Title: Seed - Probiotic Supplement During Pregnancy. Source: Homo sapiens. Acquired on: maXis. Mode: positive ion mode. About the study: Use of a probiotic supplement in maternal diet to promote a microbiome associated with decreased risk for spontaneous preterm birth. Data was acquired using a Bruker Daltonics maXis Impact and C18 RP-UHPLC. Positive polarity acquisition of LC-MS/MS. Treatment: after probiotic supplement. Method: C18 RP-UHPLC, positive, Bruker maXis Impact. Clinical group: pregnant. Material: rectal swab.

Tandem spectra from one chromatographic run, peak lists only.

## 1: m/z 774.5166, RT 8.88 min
337.1081(196)
338.1124(72)
409.2710(43)
459.3282(1000)
460.3329(376)
496.3380(41)
737.5032(45)
771.5477(88)
771.9899(41)
774.5094(351)

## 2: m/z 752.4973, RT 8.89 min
166.0923(18)
670.4583(26)
749.4958(23)
749.5311(27)
749.9678(24)
750.4801(23)
750.5473(17)
752.4998(1000)

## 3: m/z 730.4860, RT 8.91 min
337.1073(20)
706.5045(10)
727.5085(30)
728.5056(14)
730.4869(1000)

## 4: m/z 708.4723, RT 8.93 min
365.1393(47)
704.5341(12)
705.4136(19)
705.4605(39)
705.5112(39)
705.9599(14)
706.1623(62)
706.4846(153)
706.8279(84)
708.4743(1000)

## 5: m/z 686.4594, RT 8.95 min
117.0919(25)
175.1326(10)
197.0109(10)
225.0779(11)
479.2673(35)
497.2771(40)
563.3850(11)
683.4440(13)
683.4861(11)
686.4588(1000)

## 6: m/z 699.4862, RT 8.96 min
117.0888(22)
349.1815(17)
438.3058(14)
467.3162(12)
664.4459(64)
664.9404(53)
665.4454(21)
665.9442(18)
697.4888(38)
699.4849(1000)

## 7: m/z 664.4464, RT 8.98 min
80.9488(7)
89.0588(8)
311.3012(8)
337.1102(7)
353.1333(6)
608.0554(6)
661.4624(17)
662.4449(13)
664.4460(1000)

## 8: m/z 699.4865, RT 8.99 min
117.0925(7)
409.2726(8)
438.2929(5)
438.7911(5)
642.4384(5)
664.4482(15)
664.9427(10)
696.4603(10)
697.4700(13)
699.4856(1000)

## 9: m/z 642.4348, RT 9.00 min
144.0779(5)
317.1777(6)
337.1094(6)
433.2602(15)
639.3937(6)
639.4406(14)
639.9803(7)
640.4179(8)
640.4661(7)
642.4323(1000)

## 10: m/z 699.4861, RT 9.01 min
175.1360(7)
409.2697(7)
620.4244(6)
696.4835(5)
699.4850(1000)

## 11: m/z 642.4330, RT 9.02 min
87.0457(36)
317.1759(42)
337.1161(25)
417.2536(20)
639.4678(31)
640.4606(21)
642.4323(1000)

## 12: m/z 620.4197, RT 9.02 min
331.9583(68)
393.9748(133)
413.9828(65)
455.9928(123)
476.0005(161)
477.9942(228)
540.0133(725)
541.0150(71)
558.0253(208)
620.4194(1000)

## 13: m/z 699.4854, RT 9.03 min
438.2941(5)
699.4854(1000)

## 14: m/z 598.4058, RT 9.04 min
423.3629(6)
595.4188(8)
598.4055(1000)

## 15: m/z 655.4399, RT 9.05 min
337.1109(166)
338.1112(214)
339.1151(95)
576.3963(61)
620.4200(78)
620.9153(47)
633.4543(49)
652.4509(64)
653.4656(116)
655.4397(1000)

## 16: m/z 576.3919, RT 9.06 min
337.1090(9)
573.3850(5)
574.3947(10)
576.3916(1000)

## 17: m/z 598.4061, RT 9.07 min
144.0773(41)
162.9072(44)
184.8899(57)
558.0154(40)
595.4229(68)
595.9414(47)
596.8513(39)
598.4026(1000)

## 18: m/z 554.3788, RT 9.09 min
133.0884(10)
551.3206(12)
551.3968(60)
551.6390(93)
552.3470(15)
552.3973(41)
552.6476(17)
554.3790(1000)

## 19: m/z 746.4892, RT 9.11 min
337.1043(14)
461.3411(14)
479.3573(16)
698.4894(12)
743.4700(13)
743.5415(26)
744.5624(14)
746.4880(1000)

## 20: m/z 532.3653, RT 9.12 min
493.3733(14)
530.3647(28)
532.3647(1000)

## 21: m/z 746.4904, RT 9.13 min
337.1106(20)
698.4799(16)
743.4800(19)
744.5032(21)
746.4905(1000)

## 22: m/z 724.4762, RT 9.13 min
133.0847(13)
337.1085(13)
593.3371(24)
621.3375(40)
622.3331(23)
667.3387(17)
721.4131(13)
721.4616(18)
721.5003(24)
724.4738(1000)

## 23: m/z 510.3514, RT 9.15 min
184.8896(42)
256.2639(45)
337.1060(39)
467.3636(62)
468.3605(37)
510.3520(1000)

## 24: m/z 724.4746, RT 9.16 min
337.1139(23)
519.2585(24)
593.3346(74)
594.3443(28)
621.3323(118)
622.3354(32)
667.3209(16)
721.4902(29)
722.5183(21)
724.4738(1000)

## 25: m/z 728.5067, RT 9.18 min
337.1055(10)
724.9774(107)
725.4816(57)
725.5710(12)
725.8344(17)
725.9825(36)
726.1704(16)
726.5016(13)
726.5396(11)
728.5074(1000)

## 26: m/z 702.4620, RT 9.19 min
117.0911(58)
337.1085(43)
365.1441(30)
577.2819(21)
698.4685(22)
698.9717(55)
699.4846(175)
699.9821(181)
700.4939(85)
702.4612(1000)

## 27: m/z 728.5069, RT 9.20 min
724.9743(27)
725.4820(22)
725.5461(7)
725.8347(7)
725.9790(8)
726.1748(8)
726.5059(9)
728.5062(1000)

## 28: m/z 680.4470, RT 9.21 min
337.1082(121)
338.1098(21)
365.1398(279)
366.1421(81)
661.4558(43)
661.9561(18)
677.4602(42)
678.4556(25)
678.7854(18)
680.4486(1000)

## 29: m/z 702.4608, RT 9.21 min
108.0848(104)
115.0770(148)
117.0916(51)
137.1064(52)
157.1228(57)
175.1343(73)
699.4832(376)
699.9815(117)
700.5001(112)
702.4604(1000)

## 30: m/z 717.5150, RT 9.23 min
117.0913(853)
175.1343(630)
186.1255(482)
313.2004(322)
389.2555(860)
447.2986(1000)
505.3414(585)
563.3868(611)
621.4238(457)
679.4713(392)

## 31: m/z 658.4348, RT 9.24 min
109.1031(24)
184.8916(23)
655.4398(32)
655.5099(21)
656.4626(27)
658.4349(1000)

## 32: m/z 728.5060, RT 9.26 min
337.1076(62)
338.1107(14)
725.8354(6)
726.1676(9)
728.5060(1000)

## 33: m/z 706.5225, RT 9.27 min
87.0441(373)
108.0862(462)
115.0758(402)
117.0908(790)
157.1232(482)
175.1339(671)
233.1780(302)
365.1385(476)
577.2662(345)
651.3472(1000)

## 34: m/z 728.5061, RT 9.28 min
337.1093(24)
725.5125(7)
725.8358(11)
726.1663(9)
728.5057(1000)

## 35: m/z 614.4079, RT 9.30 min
170.1219(41)
271.1606(43)
335.2215(50)
495.3126(52)
611.3503(96)
611.4456(64)
612.3911(48)
614.4049(1000)

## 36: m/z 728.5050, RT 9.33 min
337.1097(27)
724.8416(12)
725.4158(40)
725.5041(109)
725.8364(56)
726.1712(45)
726.4124(13)
726.4969(72)
726.9824(25)
728.5049(1000)

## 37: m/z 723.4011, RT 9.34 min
337.1063(66)
611.2730(49)
612.2874(67)
621.3338(113)
667.3403(264)
668.3381(87)
720.4879(44)
721.4313(81)
721.5188(88)
723.4014(1000)

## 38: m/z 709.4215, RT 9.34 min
117.0919(172)
365.1408(408)
706.1564(444)
706.4874(1000)
706.8286(301)
706.9780(366)
707.1599(347)
707.4083(253)
707.4917(590)
709.4193(497)

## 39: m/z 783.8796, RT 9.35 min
117.0922(32)
184.8913(29)
215.1453(26)
309.2032(32)
726.5034(25)
780.5275(51)
781.4544(32)
781.5428(44)
781.5825(44)
783.8810(1000)

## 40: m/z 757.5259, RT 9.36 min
90.9732(12)
117.0914(12)
365.1440(21)
754.5045(10)
755.5555(23)
757.5273(1000)

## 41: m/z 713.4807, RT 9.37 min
115.0758(27)
117.0934(18)
337.1051(23)
690.4830(42)
690.9841(24)
709.9684(17)
710.4711(20)
711.4768(22)
711.5250(22)
713.4802(1000)

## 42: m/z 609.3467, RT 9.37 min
337.1046(22)
606.4067(20)
607.3276(262)
607.4697(32)
609.3464(1000)

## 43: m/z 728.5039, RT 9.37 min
337.1090(92)
725.1693(82)
725.4094(203)
725.5024(386)
725.8403(266)
726.1774(244)
726.5003(231)
726.8391(67)
726.9841(66)
728.5036(1000)

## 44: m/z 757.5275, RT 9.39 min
755.5768(7)
757.5263(1000)

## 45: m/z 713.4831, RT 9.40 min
107.0879(24)
262.2545(148)
447.2963(28)
516.4796(57)
690.4785(46)
690.9822(27)
696.5521(28)
710.4339(62)
711.5496(27)
713.4799(1000)

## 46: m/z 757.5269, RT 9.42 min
756.5187(21)
757.0173(15)
757.5263(1000)

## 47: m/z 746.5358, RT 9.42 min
117.0909(691)
175.1341(625)
313.2013(319)
389.2530(919)
447.2968(1000)
505.3390(675)
563.3843(591)
621.4240(591)
679.4675(408)
737.5079(439)

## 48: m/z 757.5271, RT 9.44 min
756.5200(44)
757.0200(38)
757.5258(1000)

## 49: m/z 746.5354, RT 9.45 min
117.0910(932)
157.1038(400)
175.1344(726)
389.2560(880)
447.2968(1000)
505.3392(738)
563.3808(671)
621.4240(543)
679.4667(562)
737.5077(451)

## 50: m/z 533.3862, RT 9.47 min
184.8934(21)
318.7925(81)
337.1059(30)
363.7895(30)
381.8021(29)
408.7878(34)
426.8079(24)
453.7869(31)
531.3909(125)
533.3875(1000)

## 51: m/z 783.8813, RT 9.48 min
243.2119(33)
260.2398(29)
337.1066(28)
467.3092(29)
725.4999(27)
757.5328(50)
758.0292(98)
781.5917(121)
782.0298(32)
783.8797(1000)

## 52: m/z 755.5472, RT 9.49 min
117.0901(528)
365.1418(528)
389.2507(802)
447.2998(553)
563.3855(640)
621.4296(660)
679.4717(842)
737.5075(619)
753.4835(487)
753.5535(1000)

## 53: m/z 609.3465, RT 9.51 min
184.8902(20)
355.0726(22)
607.3305(271)
607.4645(18)
609.3469(1000)

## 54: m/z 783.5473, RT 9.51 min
117.0903(57)
117.9616(36)
337.1031(40)
365.1358(35)
726.1663(32)
757.5282(76)
780.4630(40)
781.1960(54)
781.5820(90)
783.5451(1000)

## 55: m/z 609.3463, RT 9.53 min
337.1086(30)
355.0730(23)
423.3688(44)
606.4993(23)
607.3278(222)
607.4385(35)
609.3452(1000)

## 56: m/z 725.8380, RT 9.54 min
337.1049(57)
722.5296(131)
723.4370(43)
723.5364(88)
725.8373(1000)

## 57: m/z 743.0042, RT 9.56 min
115.0730(33)
117.0894(28)
260.2415(62)
445.2784(42)
719.5032(35)
719.9987(47)
739.5693(39)
740.5848(27)
741.5009(61)
743.0045(1000)

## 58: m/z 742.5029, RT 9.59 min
115.0772(30)
190.9023(17)
337.1035(33)
719.5018(55)
720.0049(39)
739.5775(55)
740.4990(22)
740.5898(24)
742.5027(1000)

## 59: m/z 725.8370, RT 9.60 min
284.8223(28)
337.1082(68)
722.5334(44)
723.4963(30)
725.8380(1000)

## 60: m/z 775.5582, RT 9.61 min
117.0909(827)
175.1340(677)
186.1249(633)
389.2563(854)
447.2982(975)
505.3416(1000)
563.3809(815)
621.4246(669)
679.4662(763)
737.5096(523)

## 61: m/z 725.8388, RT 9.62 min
337.1014(73)
496.3261(24)
685.4510(22)
723.4975(41)
723.5425(28)
725.8362(1000)

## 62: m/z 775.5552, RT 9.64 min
117.0909(533)
175.1337(594)
233.1757(426)
389.2539(947)
447.2972(905)
505.3384(1000)
563.3802(741)
621.4222(604)
679.4664(560)
737.5106(442)

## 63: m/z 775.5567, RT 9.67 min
117.0909(729)
157.1032(399)
175.1333(628)
389.2534(790)
447.2971(1000)
505.3399(741)
563.3843(547)
621.4239(528)
679.4677(515)
737.5132(413)

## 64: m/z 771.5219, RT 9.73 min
108.0866(63)
115.0765(104)
117.0913(76)
175.1342(61)
389.2539(88)
447.2989(131)
505.3406(117)
563.3788(66)
737.5043(61)
771.5234(1000)

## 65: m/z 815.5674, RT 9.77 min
337.1036(8)
505.3553(6)
679.4788(6)
786.5346(7)
813.6075(9)
814.0190(8)
815.5684(1000)

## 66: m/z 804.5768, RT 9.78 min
117.0920(186)
175.1324(266)
186.1235(138)
389.2554(166)
447.2981(251)
505.3392(167)
563.3775(143)
621.4200(137)
802.5501(143)
802.8908(1000)

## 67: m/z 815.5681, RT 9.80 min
337.1079(7)
815.5683(1000)

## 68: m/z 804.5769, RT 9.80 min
117.0912(447)
175.1334(284)
389.2569(379)
447.2979(606)
505.3412(459)
563.3789(412)
621.4226(326)
679.4681(347)
737.5038(271)
802.8892(1000)

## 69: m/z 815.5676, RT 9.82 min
814.5599(38)
815.0588(46)
815.5682(1000)

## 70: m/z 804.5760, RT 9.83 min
117.0912(680)
175.1328(612)
389.2548(716)
447.2957(916)
505.3385(722)
563.3793(676)
621.4230(536)
679.4664(688)
795.5499(423)
802.8937(1000)

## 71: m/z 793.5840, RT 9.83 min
87.0450(200)
99.0797(164)
108.0855(495)
115.0760(677)
117.0911(1000)
137.1058(303)
157.1225(556)
175.1337(934)
233.1754(293)
291.2192(269)

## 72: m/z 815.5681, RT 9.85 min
814.5592(66)
815.0613(61)
815.5674(1000)

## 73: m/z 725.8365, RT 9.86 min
337.1030(13)
365.1375(13)
389.2640(11)
621.4201(14)
722.4851(13)
723.1567(11)
725.8350(1000)

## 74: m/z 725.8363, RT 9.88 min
117.0902(11)
328.1849(10)
337.1081(24)
415.2356(12)
679.4636(12)
722.4919(12)
725.8365(1000)

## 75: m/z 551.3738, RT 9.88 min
90.9772(26)
174.0712(43)
183.0742(23)
247.0456(48)
249.0623(53)
298.3494(22)
539.2674(26)
551.3721(1000)

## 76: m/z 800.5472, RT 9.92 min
117.0913(218)
389.2563(207)
447.2976(271)
505.3375(255)
563.3780(260)
621.4220(204)
679.4639(177)
737.5084(140)
795.5533(143)
800.5439(1000)

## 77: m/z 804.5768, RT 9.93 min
117.0910(492)
389.2538(469)
447.2975(580)
505.3390(528)
563.3806(418)
621.4245(409)
679.4665(386)
801.0457(790)
801.5464(567)
802.8922(1000)

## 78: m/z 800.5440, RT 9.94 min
117.0912(82)
331.2112(79)
389.2532(129)
447.2973(159)
505.3408(121)
563.3757(89)
621.4271(107)
679.4667(120)
737.5106(77)
800.5425(1000)

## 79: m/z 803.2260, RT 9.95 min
117.0912(205)
389.2538(142)
447.2966(183)
505.3415(181)
563.3848(170)
621.4219(170)
800.5446(1000)
801.0474(852)
801.5460(514)
803.2258(815)

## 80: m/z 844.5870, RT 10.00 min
117.0912(9)
389.2514(9)
844.5898(1000)

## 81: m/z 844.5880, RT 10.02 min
843.5809(56)
844.0830(52)
844.5879(1000)
844.7371(5)
844.8743(5)
844.9327(8)

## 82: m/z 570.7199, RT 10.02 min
232.1183(36)
249.0601(30)
534.3970(38)
570.7212(1000)

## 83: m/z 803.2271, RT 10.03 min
177.1195(26)
233.1778(22)
337.1113(25)
447.2971(22)
505.3399(26)
563.3802(23)
800.5452(128)
801.0444(106)
801.5419(73)
803.2252(1000)

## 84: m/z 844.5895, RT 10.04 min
843.5811(76)
844.0820(57)
844.5892(1000)
844.8621(5)
844.9813(10)

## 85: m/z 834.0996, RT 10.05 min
117.0906(1000)
175.1333(748)
233.1754(514)
389.2525(924)
447.2959(817)
505.3393(957)
563.3804(817)
621.4264(684)
679.4693(698)
737.5120(726)

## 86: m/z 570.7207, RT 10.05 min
174.0740(15)
232.1144(14)
249.0667(14)
251.0607(13)
305.0889(22)
313.1967(13)
342.7685(13)
534.4005(21)
570.7202(1000)

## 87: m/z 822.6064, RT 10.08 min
87.0441(229)
99.0794(302)
108.0855(560)
115.0755(480)
117.0911(1000)
137.1064(264)
157.1230(290)
166.1267(239)
175.1338(767)
233.1750(365)

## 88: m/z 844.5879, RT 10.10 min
843.5802(71)
844.0825(62)
844.5878(1000)

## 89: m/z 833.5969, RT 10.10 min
117.0903(869)
175.1332(736)
389.2528(735)
447.2957(1000)
505.3369(855)
563.3807(649)
621.4234(652)
679.4653(705)
737.5090(489)
795.5500(443)

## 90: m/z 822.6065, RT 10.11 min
87.0438(319)
99.0805(193)
101.0942(157)
108.0851(640)
115.0748(394)
117.0904(1000)
137.1065(350)
157.1223(456)
175.1330(909)
233.1752(315)

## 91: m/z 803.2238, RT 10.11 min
186.1240(16)
190.9011(13)
267.1756(14)
337.1061(14)
487.3207(13)
503.3215(15)
563.3833(15)
800.5651(29)
801.5870(22)
803.2249(1000)

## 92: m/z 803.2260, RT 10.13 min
117.0909(20)
190.9030(12)
313.1980(13)
337.1058(26)
416.2651(13)
466.2985(11)
803.2264(1000)

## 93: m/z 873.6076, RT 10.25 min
389.2556(5)
505.3439(6)
872.0981(6)
873.6093(1000)

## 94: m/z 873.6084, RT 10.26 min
871.5829(5)
873.6096(1000)

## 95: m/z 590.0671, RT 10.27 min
115.9630(16)
117.9585(17)
174.0703(14)
177.1296(30)
203.0959(25)
247.0470(20)
249.0652(13)
365.1399(20)
447.2934(15)
590.0677(1000)

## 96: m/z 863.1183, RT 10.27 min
117.0906(911)
175.1337(717)
389.2512(815)
447.2946(1000)
505.3376(905)
563.3785(621)
621.4212(970)
679.4647(684)
737.5057(753)
795.5496(570)

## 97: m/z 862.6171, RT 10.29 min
117.0903(1000)
175.1335(687)
389.2527(845)
447.2946(790)
505.3372(732)
563.3818(620)
621.4203(687)
679.4654(770)
737.5094(588)
795.5485(522)

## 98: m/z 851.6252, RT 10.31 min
99.0798(244)
108.0858(489)
115.0753(359)
117.0908(748)
137.1067(254)
157.1223(272)
166.1277(205)
175.1331(1000)
233.1736(322)
367.2680(137)

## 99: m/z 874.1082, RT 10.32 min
872.6008(61)
874.1098(1000)

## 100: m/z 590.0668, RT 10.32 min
117.0898(8)
174.0723(12)
177.1276(7)
203.0905(9)
247.0483(15)
249.0668(9)
365.1417(9)
505.3379(9)
563.3764(11)
590.0662(1000)
